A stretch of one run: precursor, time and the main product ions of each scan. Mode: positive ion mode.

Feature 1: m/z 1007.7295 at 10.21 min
strong (>30%): 925.7164 1007.7233
medium (5-30%): 102.1273
weak (<5%): 103.0857 901.7279

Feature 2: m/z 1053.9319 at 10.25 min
strong (>30%): 1053.9329
medium (5-30%): 184.0726
weak (<5%): 355.0722 503.1042 637.4833 663.4954 685.4899 687.4944 769.6410 769.6735 797.6810 877.7154 1050.5892

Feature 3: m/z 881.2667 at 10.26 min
strong (>30%): 881.2616
medium (5-30%): 576.8032 577.8071 578.8167 579.8229 599.4981 608.8586 609.8676 610.8760 877.7252
weak (<5%): 578.5095 580.8200 580.8456 600.4991 601.5105 602.5169 611.8676 611.8923 612.8893 623.4844 624.5018

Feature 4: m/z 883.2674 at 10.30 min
strong (>30%): 883.2776
medium (5-30%): 578.8003 579.8280 580.8282 580.8497 581.8226 601.5081 610.8776 611.8665
weak (<5%): 265.2542 339.2843 578.8279 599.4802 599.5038 600.5066 600.5323 603.5366 611.8939 612.8631 612.8981 613.9031 782.5480 782.5807 855.7503

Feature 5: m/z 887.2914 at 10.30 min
strong (>30%): 582.8378 887.2952
medium (5-30%): 565.5142 580.8218 581.8279 581.8584 590.5217 599.4975 613.8929 614.9019 868.8310 869.8443
weak (<5%): 564.5085 566.5485 588.4940 588.6028 589.5120 600.4929 601.5281 602.5201 605.5010 606.5977 607.5139 612.8833 868.7959 868.8585 869.8044 870.7609

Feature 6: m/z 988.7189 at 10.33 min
strong (>30%): 903.7342 988.7184
medium (5-30%): 906.7476 928.7384
weak (<5%): 325.2070 326.2135 351.2208 621.5039 639.5054 640.4933 640.5240 642.5211 887.7721 905.7445 906.7866 907.2777 928.7768 930.7421 930.7803 944.7164 944.7452 971.8435 985.5711

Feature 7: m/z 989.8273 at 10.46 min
strong (>30%): 88.1118 907.7565 989.8183
medium (5-30%): 89.1158 614.8973 623.5115 880.7261 922.3022 924.3027 929.6973 929.7458 929.7825 931.7213 931.7628 945.7507 986.2760
weak (<5%): 613.8972 621.5217 904.7250 931.8078

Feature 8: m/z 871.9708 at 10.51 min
strong (>30%): 369.3511 575.5040 599.5095
medium (5-30%): 551.5169 573.4724 573.4998 574.4927 575.5435 576.4899 576.5103 576.5394 577.5209 598.4714 599.4891 600.5320 601.5043 836.7279 854.7308
weak (<5%): 591.5095

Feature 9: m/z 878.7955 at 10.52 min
strong (>30%): 878.7979
medium (5-30%): 577.5086 578.5145 579.5203 580.5231 603.5244 604.5311 605.5298
weak (<5%): 575.5192 576.5027 581.5331 601.5193 602.5148 602.5566 606.5463 607.5610 720.5770 843.8058 861.7701

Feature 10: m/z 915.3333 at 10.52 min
strong (>30%): 610.8719 611.8781 612.8844 915.3317
medium (5-30%): 609.8663 613.8902
weak (<5%): 614.8926 912.4109

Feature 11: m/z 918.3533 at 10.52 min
strong (>30%): 613.8898 918.3494
medium (5-30%): 612.8846 614.8972
weak (<5%): 611.9021 615.8958 915.4210

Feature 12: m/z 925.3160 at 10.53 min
strong (>30%): 925.3149
medium (5-30%): 577.5193 578.5230 603.5311 604.5367 625.5158 626.5215 651.5262 652.5363 908.7790
weak (<5%): 203.1791 269.2274 287.2364 295.2403 313.2570 314.2595 339.2890 341.3053 579.5335 580.5371 605.5511 606.5513 623.5036 624.5079 627.5316 628.5297 890.7767 907.7668

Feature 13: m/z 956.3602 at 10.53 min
strong (>30%): 956.3622
weak (<5%): 674.5212

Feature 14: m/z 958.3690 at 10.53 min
strong (>30%): 958.3724
weak (<5%): 59.0626 102.1272 610.8879 611.8896 654.6281 955.7970 956.7770

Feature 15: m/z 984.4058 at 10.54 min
strong (>30%): 984.4039
medium (5-30%): 88.1130 102.1296
weak (<5%): 101.1122 369.3630 714.6066 925.3004 981.2660

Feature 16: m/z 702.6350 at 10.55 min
strong (>30%): 381.3492 383.3668
medium (5-30%): 257.2298 369.3510
weak (<5%): 159.1139 229.1927 243.2141 255.2151 283.2423 285.2556 297.2602 299.2741 311.2697 334.2585 685.5905

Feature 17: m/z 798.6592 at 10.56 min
strong (>30%): 102.0913 369.3524 391.2838 697.5825
medium (5-30%): 102.1279 149.0224 367.1900 368.2120 370.3505 408.3018 470.4282 696.5738 719.5594 719.5814
weak (<5%): 100.1141 113.1308 167.0307 184.0748 261.1412 261.1550 279.1523 351.2208 369.1609 553.5229 579.5228 719.5336

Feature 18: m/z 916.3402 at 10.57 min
strong (>30%): 611.8788 612.8844 916.3391
medium (5-30%): 613.8923
weak (<5%): 610.8749 614.8934 616.5421

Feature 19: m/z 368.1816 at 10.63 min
strong (>30%): 88.1119 89.1161
medium (5-30%): 90.1182 102.1247 323.3207
weak (<5%): 101.0592 116.1500 173.1321 197.0984 233.2285

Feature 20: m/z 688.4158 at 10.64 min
strong (>30%): 369.3515
medium (5-30%): 367.3466 393.2794
weak (<5%): 149.0214 161.1423 215.1737 233.2156 259.2473 295.2335 392.2878 628.8870 671.4100 671.4886 671.5756 673.5804

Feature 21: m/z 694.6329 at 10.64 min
strong (>30%): 371.3582 579.5345
medium (5-30%): 370.3551 372.3608 373.3611 694.6288
weak (<5%): 369.3507

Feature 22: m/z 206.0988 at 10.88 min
strong (>30%): 149.0239 150.0248 164.9511
medium (5-30%): 93.0350 102.1224 104.9863 104.9941 105.9491 119.0256 122.0320 127.9572 128.0570 148.0330 163.1199 163.9686 164.0776 165.0145 169.9639 170.9724 171.1045 171.9628 187.9834 188.9876 189.1055 192.9602
weak (<5%): 164.9714 171.0712 171.0883

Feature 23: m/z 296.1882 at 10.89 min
strong (>30%): 149.0227
medium (5-30%): 205.0859 279.1592
weak (<5%): 121.0277

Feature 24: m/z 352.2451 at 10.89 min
strong (>30%): 74.0972 352.2478
weak (<5%): 279.0965

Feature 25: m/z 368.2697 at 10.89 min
strong (>30%): 88.1123 89.1148 368.2680
medium (5-30%): 90.1177
weak (<5%): 323.3092

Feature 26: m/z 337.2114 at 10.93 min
strong (>30%): 59.0623 337.2122
weak (<5%): 172.9812 186.9910 254.9609

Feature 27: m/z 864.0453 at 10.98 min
strong (>30%): 563.5394 564.5411
medium (5-30%): 566.5652 589.5479 590.5524 603.5297 846.7830
weak (<5%): 565.5496 566.5493 578.5187 589.5813 591.5705 592.5668 604.5204 604.5428 604.5643 828.8452 846.8187

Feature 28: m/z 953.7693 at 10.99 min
strong (>30%): 871.7662 953.7785
weak (<5%): 102.1275

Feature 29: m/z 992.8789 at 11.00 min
strong (>30%): 102.0886 144.1028 647.5132 671.5801 871.7543 932.7816 975.8062
medium (5-30%): 367.3417 599.5038 649.6106 867.8260 872.7621 872.8110 888.7796 910.8029 914.7921 933.0117 950.8451

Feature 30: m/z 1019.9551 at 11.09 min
strong (>30%): 369.3489 1019.9524
medium (5-30%): 937.8221
weak (<5%): 651.6066 731.6678 737.6955

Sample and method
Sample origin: Mus musculus
Time: 16 weeks of age
Material: plasma
Strain: C57BL/6
Treatment: high-fat diet plus streptozotocin
Project: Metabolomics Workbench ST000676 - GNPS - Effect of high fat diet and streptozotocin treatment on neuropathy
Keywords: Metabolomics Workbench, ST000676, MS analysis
